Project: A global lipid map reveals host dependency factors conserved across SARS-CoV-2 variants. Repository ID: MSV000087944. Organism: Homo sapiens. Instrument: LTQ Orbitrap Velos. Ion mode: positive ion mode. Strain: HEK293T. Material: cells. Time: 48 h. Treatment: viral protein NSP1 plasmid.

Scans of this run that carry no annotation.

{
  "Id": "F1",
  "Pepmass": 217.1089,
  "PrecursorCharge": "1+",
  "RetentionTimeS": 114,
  "peakList": [[155.131,100],[173.011,66],[199.144,57],[157.996,9],[111.027,7]]
}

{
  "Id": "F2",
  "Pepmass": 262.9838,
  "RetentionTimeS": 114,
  "peakList": [[245.225,100],[104.961,90],[247.193,38],[141.098,19]]
}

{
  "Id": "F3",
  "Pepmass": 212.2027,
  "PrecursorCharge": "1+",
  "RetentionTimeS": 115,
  "peakList": [[86.043,100],[195.185,33],[140.080,20],[179.099,12],[152.080,12],[194.051,10],[178.211,8],[180.047,3],[111.050,3],[154.113,2]]
}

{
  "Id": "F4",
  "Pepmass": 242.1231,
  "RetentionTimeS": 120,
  "peakList": [[224.168,100],[225.273,52],[80.886,5],[144.971,4],[123.098,2],[153.181,2]]
}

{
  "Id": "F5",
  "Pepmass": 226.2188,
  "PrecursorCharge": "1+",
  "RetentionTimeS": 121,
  "peakList": [[136.044,100],[209.240,98],[140.107,95],[168.167,83],[193.228,77],[150.129,52],[180.198,48],[184.167,16],[185.022,15],[181.034,14],[141.130,7]]
}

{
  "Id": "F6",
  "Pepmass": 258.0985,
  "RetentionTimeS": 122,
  "peakList": [[258.097,100],[232.866,2],[136.947,1],[179.983,1],[93.067,1]]
}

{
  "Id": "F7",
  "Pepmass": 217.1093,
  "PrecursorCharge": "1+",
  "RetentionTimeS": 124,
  "peakList": [[155.137,100],[173.198,72],[199.209,43],[103.088,6],[147.169,3]]
}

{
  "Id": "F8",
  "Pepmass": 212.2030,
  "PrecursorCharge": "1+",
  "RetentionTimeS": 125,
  "peakList": [[72.054,100],[195.208,56],[140.097,33],[124.125,25],[168.161,21],[144.963,9],[122.016,7],[150.969,5],[167.217,4],[136.120,4],[153.066,4]]
}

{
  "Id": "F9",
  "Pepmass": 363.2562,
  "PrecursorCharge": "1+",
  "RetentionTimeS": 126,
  "peakList": [[247.042,100],[99.131,40],[149.073,18],[345.056,14],[265.076,13],[327.253,11],[281.017,10],[303.038,10],[285.127,9],[322.372,5],[267.265,5],[245.075,4],[249.275,4],[275.275,3],[167.104,3],[261.143,3],[336.122,3],[231.146,3],[274.190,3],[259.298,2],[133.074,1]]
}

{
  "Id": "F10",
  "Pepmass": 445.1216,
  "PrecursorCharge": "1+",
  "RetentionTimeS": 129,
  "peakList": [[429.043,100],[363.003,19],[310.916,12],[427.290,8],[437.038,6],[307.180,5],[297.207,5],[357.100,4],[388.279,4],[237.061,4],[341.117,3],[385.998,3],[249.104,3],[211.179,3],[347.252,3],[433.102,2],[326.352,2],[161.044,2],[387.186,2],[154.996,2],[342.187,2],[246.176,2]]
}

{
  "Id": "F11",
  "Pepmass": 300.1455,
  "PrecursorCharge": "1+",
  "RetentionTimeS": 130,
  "peakList": [[282.263,100],[283.238,69],[281.323,22],[140.020,19],[258.112,19],[257.067,18],[150.001,17],[256.056,15],[111.047,14],[199.153,14],[71.048,14],[175.175,14],[225.239,13],[98.121,10],[263.935,7],[273.851,6],[265.307,5]]
}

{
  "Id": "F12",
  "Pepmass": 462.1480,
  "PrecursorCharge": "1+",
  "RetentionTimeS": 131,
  "peakList": [[445.140,100],[443.735,12],[404.871,10],[364.196,8],[402.223,7],[445.866,6],[401.426,6],[399.144,5],[387.365,3],[363.262,3],[156.093,3],[360.193,3],[331.106,3],[309.111,3],[324.256,2],[344.262,2],[228.178,2],[358.237,1],[427.301,1],[247.173,1],[453.912,1],[342.191,1]]
}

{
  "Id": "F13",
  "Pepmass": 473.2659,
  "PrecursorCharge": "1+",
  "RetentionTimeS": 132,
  "peakList": [[455.180,100],[357.253,84],[445.085,75],[415.155,65],[326.821,56],[437.005,39],[413.122,37],[385.437,30],[371.686,30],[456.251,30],[211.960,29],[191.028,27],[413.744,25],[458.745,24],[311.108,24],[397.315,19],[177.198,19],[435.931,18],[221.086,15],[206.252,15],[465.183,14],[353.414,14]]
}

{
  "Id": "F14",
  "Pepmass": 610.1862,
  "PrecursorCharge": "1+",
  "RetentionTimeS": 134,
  "peakList": [[355.083,100],[592.448,20],[184.168,13],[386.710,9],[416.339,8],[354.277,6],[583.484,6],[591.290,6],[360.081,5],[578.389,5],[564.504,5],[266.946,5],[575.032,4],[605.263,4],[598.640,4],[593.491,3],[552.267,3],[539.465,3],[542.305,3],[452.812,3],[164.141,3],[556.355,2]]
}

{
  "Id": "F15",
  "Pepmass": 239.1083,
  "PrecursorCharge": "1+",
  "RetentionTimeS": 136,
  "peakList": [[133.046,100],[89.033,45],[177.112,44],[221.161,25],[151.138,15],[203.148,8],[195.057,7],[168.212,3],[140.028,3],[131.088,3],[220.102,2],[88.066,2],[207.021,2],[163.141,2],[137.068,1],[175.015,1],[178.154,1]]
}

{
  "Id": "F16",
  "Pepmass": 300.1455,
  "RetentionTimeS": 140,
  "peakList": [[283.178,100],[282.311,25],[238.302,15],[198.231,13],[281.313,7],[136.068,5],[199.191,4],[242.172,3],[255.281,2],[272.258,2],[247.068,2],[267.185,2],[243.273,2],[241.087,2],[263.243,2],[227.218,2],[254.207,2],[256.253,2],[291.785,1],[265.298,1],[210.196,1],[207.244,1]]
}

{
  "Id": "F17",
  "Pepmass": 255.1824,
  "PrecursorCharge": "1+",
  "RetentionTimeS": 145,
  "peakList": [[237.207,100],[155.111,69],[195.174,55],[147.157,39],[219.208,28],[123.075,21],[196.128,18],[83.044,16],[211.211,8],[109.009,8],[209.176,6],[179.190,4],[167.133,4],[143.144,4],[81.014,4],[226.847,3],[125.046,3],[98.060,3],[212.124,2]]
}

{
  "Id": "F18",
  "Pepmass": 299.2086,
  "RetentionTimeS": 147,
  "peakList": [[198.117,100],[199.062,35],[281.238,21],[256.241,11],[280.289,10],[155.094,9],[267.209,9],[137.120,6],[210.230,5],[135.976,5],[184.176,4],[263.321,3],[246.190,3],[224.972,3],[255.110,3],[105.935,3],[166.060,2],[224.194,2],[221.212,2],[282.309,2],[253.303,2],[242.976,1]]
}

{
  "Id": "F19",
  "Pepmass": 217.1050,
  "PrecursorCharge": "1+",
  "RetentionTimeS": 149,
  "peakList": [[155.072,100],[173.195,70],[156.926,14],[111.131,12],[185.147,11],[199.950,10],[129.156,5],[82.937,1]]
}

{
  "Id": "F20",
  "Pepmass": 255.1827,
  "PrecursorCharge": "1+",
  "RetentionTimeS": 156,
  "peakList": [[187.085,100],[237.206,47],[173.071,43],[121.022,10],[138.079,8],[178.189,7],[178.925,6],[223.202,5],[105.103,5],[235.269,3],[180.184,3],[237.864,3],[143.123,2],[180.880,2],[97.114,1],[208.209,1]]
}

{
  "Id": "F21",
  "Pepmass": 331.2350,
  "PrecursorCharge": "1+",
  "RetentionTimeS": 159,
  "peakList": [[185.134,100],[199.160,21],[256.212,10],[270.258,10],[187.150,8],[313.346,3],[110.135,2],[299.276,2],[116.090,1]]
}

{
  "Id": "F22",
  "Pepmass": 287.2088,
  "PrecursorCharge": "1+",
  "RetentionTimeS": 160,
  "peakList": [[255.170,100],[226.251,57],[155.161,21],[270.267,13],[269.285,10],[241.238,6],[213.047,3],[245.249,3],[172.202,2],[219.237,2],[233.772,2],[229.262,2],[256.233,1],[143.188,1],[205.077,1]]
}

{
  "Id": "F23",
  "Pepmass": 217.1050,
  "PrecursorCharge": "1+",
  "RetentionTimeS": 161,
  "peakList": [[199.206,100],[173.152,97],[155.138,92],[185.138,33],[85.073,25],[111.118,21],[142.095,14],[200.225,12],[89.103,11],[147.094,11],[123.078,9],[141.187,7],[158.170,7],[112.122,3]]
}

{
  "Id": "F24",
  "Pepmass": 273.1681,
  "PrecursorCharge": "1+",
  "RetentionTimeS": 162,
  "peakList": [[212.195,100],[213.143,25],[228.244,12],[215.141,12],[255.192,11],[256.265,6],[198.129,6],[105.101,4],[171.180,2],[204.977,2],[225.164,2]]
}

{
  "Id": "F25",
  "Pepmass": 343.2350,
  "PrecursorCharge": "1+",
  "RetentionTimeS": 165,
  "peakList": [[201.121,100],[282.220,69],[199.125,10],[116.107,3],[311.268,3],[283.295,2],[325.197,1],[268.229,1],[159.142,1],[197.218,1]]
}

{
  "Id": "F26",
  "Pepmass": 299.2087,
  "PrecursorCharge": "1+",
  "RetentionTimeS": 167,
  "peakList": [[198.126,100],[256.236,15],[155.098,11],[281.280,9],[267.234,7],[268.306,5],[184.217,4],[199.122,4],[239.025,3],[282.260,3],[224.277,2],[210.117,2],[132.977,2],[126.844,2],[263.290,2],[159.019,2],[225.274,1],[253.178,1],[217.044,1],[84.104,1],[139.178,1]]
}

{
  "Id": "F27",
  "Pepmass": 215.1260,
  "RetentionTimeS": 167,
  "peakList": [[157.187,100],[197.164,57],[169.070,37],[156.124,31],[97.103,22],[165.144,11],[155.019,11],[159.199,5]]
}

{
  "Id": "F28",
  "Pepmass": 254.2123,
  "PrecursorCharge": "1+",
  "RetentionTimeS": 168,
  "peakList": [[237.061,100],[236.082,85],[222.102,55],[197.166,37],[187.002,32],[83.968,25],[210.239,21],[246.021,21],[184.027,17],[114.132,13],[100.088,9],[137.136,8],[57.018,8],[226.159,6],[172.983,5],[152.067,4],[193.944,4],[157.025,3]]
}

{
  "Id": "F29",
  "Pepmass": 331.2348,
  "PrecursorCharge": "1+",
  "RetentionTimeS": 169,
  "peakList": [[185.098,100],[199.147,18],[256.183,11],[187.209,10],[270.197,9],[313.236,7],[249.011,3],[269.198,2],[299.236,2],[116.059,2],[253.059,1],[110.027,1],[255.033,1],[263.029,1]]
}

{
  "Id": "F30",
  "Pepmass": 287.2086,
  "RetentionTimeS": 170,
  "peakList": [[255.224,100],[269.255,52],[172.160,15],[128.952,11],[246.260,7],[184.151,5],[245.220,4],[216.253,4],[225.246,4],[241.222,3],[177.095,3],[197.995,2],[223.278,2]]
}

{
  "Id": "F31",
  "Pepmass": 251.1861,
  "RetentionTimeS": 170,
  "peakList": [[117.092,100],[175.201,79],[58.978,53],[128.960,45],[233.229,40],[215.110,12],[135.127,12],[191.221,5],[114.998,4],[174.083,4],[193.234,4],[57.075,2],[155.200,2],[223.148,2],[99.099,1]]
}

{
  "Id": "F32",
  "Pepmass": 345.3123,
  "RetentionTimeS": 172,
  "peakList": [[284.259,100],[345.311,51],[262.982,14],[104.993,13],[128.954,3],[203.166,3],[284.228,2],[220.972,2],[202.164,2],[284.215,1],[284.197,1],[323.964,1],[289.046,1]]
}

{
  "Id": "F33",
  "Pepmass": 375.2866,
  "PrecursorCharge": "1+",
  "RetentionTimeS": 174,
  "peakList": [[314.243,100],[296.215,67],[357.032,20],[293.039,16],[198.151,11],[214.260,10],[184.171,9],[245.284,9],[212.164,6],[301.159,6],[224.174,5],[226.204,5],[217.150,4],[329.122,4],[275.201,4],[170.160,4],[331.020,4],[286.211,3],[289.278,3],[210.090,3],[230.225,3],[317.334,2]]
}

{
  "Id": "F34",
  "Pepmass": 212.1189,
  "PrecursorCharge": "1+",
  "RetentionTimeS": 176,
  "peakList": [[194.095,100],[136.144,97],[86.050,68],[195.157,52],[152.950,31],[179.174,13],[120.028,12],[124.093,12],[152.122,7],[166.156,5]]
}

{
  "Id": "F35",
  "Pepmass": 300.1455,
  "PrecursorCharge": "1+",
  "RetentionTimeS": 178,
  "peakList": [[283.169,100],[282.266,58],[255.312,44],[147.168,22],[258.201,18],[269.284,16],[240.972,14],[259.254,13],[257.220,12],[266.259,9],[227.116,7],[111.077,7],[160.032,6],[200.244,6],[156.169,5],[179.104,4],[235.264,2]]
}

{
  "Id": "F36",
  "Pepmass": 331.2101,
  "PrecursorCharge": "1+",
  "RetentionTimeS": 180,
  "peakList": [[331.210,100],[185.129,5],[270.207,3],[98.985,2],[199.145,2],[187.145,1],[186.071,1],[261.966,1],[252.195,1],[205.143,1],[217.037,1],[116.071,1],[195.906,1],[221.776,1],[107.847,1],[93.908,1],[158.893,1],[111.897,1],[141.068,1]]
}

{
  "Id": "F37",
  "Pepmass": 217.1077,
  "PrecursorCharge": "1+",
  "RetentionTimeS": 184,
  "peakList": [[199.137,100],[173.094,54],[155.060,43],[157.992,15],[87.119,11],[128.977,7],[111.101,7]]
}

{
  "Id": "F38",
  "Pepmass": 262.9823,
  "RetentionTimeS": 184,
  "peakList": [[246.114,100],[122.959,92],[134.991,83],[167.060,56],[104.931,48],[139.175,27],[178.111,17],[181.188,9],[147.054,7],[206.258,7]]
}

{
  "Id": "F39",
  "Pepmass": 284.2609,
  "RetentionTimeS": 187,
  "peakList": [[267.187,100],[266.183,69],[249.121,33],[184.218,12],[76.046,10],[255.262,7],[267.844,6],[252.182,5],[68.998,4],[248.134,4],[143.013,3],[221.201,2],[219.257,2],[222.995,1],[254.280,1]]
}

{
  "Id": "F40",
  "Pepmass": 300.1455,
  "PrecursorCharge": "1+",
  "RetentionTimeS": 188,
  "peakList": [[254.210,100],[282.213,55],[283.238,49],[255.270,22],[268.177,18],[199.198,17],[124.115,11],[157.194,10],[141.118,5],[239.878,4],[256.228,4],[97.079,3],[146.018,2],[88.124,2],[271.055,1]]
}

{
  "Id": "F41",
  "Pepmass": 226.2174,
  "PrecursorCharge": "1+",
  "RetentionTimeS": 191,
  "peakList": [[167.076,100],[100.137,88],[208.201,52],[193.067,52],[209.178,42],[167.911,34],[166.146,30],[149.920,23],[154.895,16],[139.076,14],[138.108,9]]
}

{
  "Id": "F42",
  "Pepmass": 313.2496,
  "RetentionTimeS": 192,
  "peakList": [[252.167,100],[295.256,32],[268.243,15],[239.240,10],[253.190,10],[205.133,8],[148.982,8],[102.060,6],[285.257,4],[91.076,4],[227.205,3],[213.177,3],[226.155,3],[211.199,3],[267.264,3],[281.304,3],[250.287,2],[163.044,2],[277.089,2],[181.078,2],[283.336,1],[117.873,1]]
}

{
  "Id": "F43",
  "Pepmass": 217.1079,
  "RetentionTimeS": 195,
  "peakList": [[173.078,100],[199.116,55],[155.104,53],[181.177,24],[159.107,20],[111.012,19],[157.000,12],[143.102,10],[117.160,10],[131.074,9],[158.017,9],[199.958,6],[129.002,6],[161.025,5],[84.950,3],[87.090,3],[185.054,3],[176.111,2]]
}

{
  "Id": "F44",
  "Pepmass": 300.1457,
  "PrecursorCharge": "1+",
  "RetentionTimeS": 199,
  "peakList": [[300.145,100],[254.214,1],[239.222,1],[287.267,1],[198.164,1],[159.157,1]]
}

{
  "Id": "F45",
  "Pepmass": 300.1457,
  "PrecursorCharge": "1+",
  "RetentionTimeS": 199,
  "peakList": [[283.157,100],[238.224,45],[239.294,31],[255.293,22],[282.185,19],[221.256,18],[268.279,17],[177.105,10],[264.033,10],[256.262,9],[266.100,9],[241.142,8],[251.193,8],[259.058,7],[136.992,7],[198.186,6],[242.094,5],[200.214,4],[281.206,4],[283.898,3],[270.266,3],[273.055,2]]
}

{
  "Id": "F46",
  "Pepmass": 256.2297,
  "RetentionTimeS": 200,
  "peakList": [[256.228,100],[238.217,15],[100.002,2],[239.264,2],[228.809,2],[225.019,2],[152.848,2]]
}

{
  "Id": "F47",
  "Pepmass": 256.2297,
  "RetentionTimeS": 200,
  "peakList": [[156.154,100],[224.141,59],[239.229,31],[199.251,25],[123.139,18],[211.068,15],[164.161,12]]
}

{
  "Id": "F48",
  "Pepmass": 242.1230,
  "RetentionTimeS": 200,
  "peakList": [[225.193,100],[168.145,18],[142.130,14],[197.166,11],[226.000,10],[224.273,10],[80.993,8],[214.253,8],[182.087,7],[201.080,3]]
}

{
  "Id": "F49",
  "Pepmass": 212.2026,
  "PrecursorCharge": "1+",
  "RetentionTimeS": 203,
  "peakList": [[195.220,100],[140.136,54],[179.165,36],[125.156,18],[136.105,17],[148.070,15]]
}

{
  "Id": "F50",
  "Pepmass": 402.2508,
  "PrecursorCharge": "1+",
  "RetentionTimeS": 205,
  "peakList": [[344.246,100],[320.120,62],[393.862,54],[385.423,43],[384.323,36],[342.324,31],[345.234,27],[393.188,23],[348.325,22],[203.075,18],[156.185,14],[372.387,13],[299.261,10],[351.251,9],[320.963,8],[290.104,7],[123.079,5],[307.207,5],[341.215,4]]
}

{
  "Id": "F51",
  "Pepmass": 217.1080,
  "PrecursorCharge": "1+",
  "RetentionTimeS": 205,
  "peakList": [[199.171,100],[173.159,97],[155.120,65],[158.015,35],[189.183,16],[111.073,15],[128.990,11],[85.024,5],[157.125,4]]
}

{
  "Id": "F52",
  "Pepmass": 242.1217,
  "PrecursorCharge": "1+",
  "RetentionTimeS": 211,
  "peakList": [[242.121,100],[207.137,2],[166.809,2],[136.082,1]]
}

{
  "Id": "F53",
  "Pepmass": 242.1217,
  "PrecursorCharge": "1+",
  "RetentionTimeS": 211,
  "peakList": [[224.229,100],[225.153,77],[199.124,21],[123.014,12],[88.094,11],[161.100,10],[59.081,8],[207.086,6],[200.930,2],[95.068,2]]
}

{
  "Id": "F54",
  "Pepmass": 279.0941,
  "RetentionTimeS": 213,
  "peakList": [[205.074,100],[195.216,56],[261.223,50],[149.146,21],[129.080,10],[194.226,10],[177.223,9],[233.163,7],[152.099,6],[221.269,6],[243.270,5],[131.005,5],[87.000,5],[171.218,4],[262.283,4],[154.920,3],[237.256,3],[117.115,3],[139.053,3],[133.044,2],[93.921,1]]
}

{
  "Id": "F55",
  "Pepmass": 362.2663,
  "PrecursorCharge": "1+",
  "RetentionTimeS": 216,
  "peakList": [[301.237,100],[299.235,54],[272.297,52],[160.123,27],[258.199,21],[273.222,12],[243.045,7],[241.283,7],[344.342,6],[255.284,5],[345.306,5],[144.131,4],[199.174,3],[265.181,3],[298.045,3],[303.034,3],[253.255,3],[250.099,2],[263.126,2],[157.156,2],[197.147,2],[321.276,2]]
}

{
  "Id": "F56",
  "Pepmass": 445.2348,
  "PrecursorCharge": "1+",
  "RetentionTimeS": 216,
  "peakList": [[429.250,100],[363.138,25],[341.134,16],[408.816,10],[313.263,7],[326.889,6],[385.199,6],[410.452,4],[399.372,3],[193.127,3],[429.928,3],[192.157,3],[137.150,3],[339.142,2],[202.239,2],[362.130,2],[342.291,2],[404.705,2],[171.175,2],[356.008,2],[400.901,2],[388.024,2]]
}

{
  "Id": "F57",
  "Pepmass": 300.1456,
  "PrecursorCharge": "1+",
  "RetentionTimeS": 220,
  "peakList": [[282.285,100],[283.182,52],[281.244,32],[227.027,30],[241.239,20],[151.140,12],[256.292,9],[238.208,8],[200.177,7],[102.084,6],[242.030,6],[169.169,6],[125.934,6],[216.906,5],[197.051,4],[272.338,3],[95.092,2]]
}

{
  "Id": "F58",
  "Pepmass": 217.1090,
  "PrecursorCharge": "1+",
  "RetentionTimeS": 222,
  "peakList": [[173.121,100],[199.163,67],[155.147,35],[129.076,8],[201.931,8],[111.072,8]]
}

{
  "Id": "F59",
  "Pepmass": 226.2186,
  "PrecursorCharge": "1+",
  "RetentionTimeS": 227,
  "peakList": [[167.088,100],[194.184,32],[209.263,32],[140.169,30],[86.084,27],[192.209,22],[184.939,10],[154.061,9],[144.173,8],[148.155,6],[95.083,4],[96.053,4]]
}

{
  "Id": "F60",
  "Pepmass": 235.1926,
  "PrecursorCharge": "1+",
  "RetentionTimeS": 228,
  "peakList": [[128.954,100],[178.158,18],[108.944,17],[164.958,17],[221.033,16],[194.959,16],[125.133,15]]
}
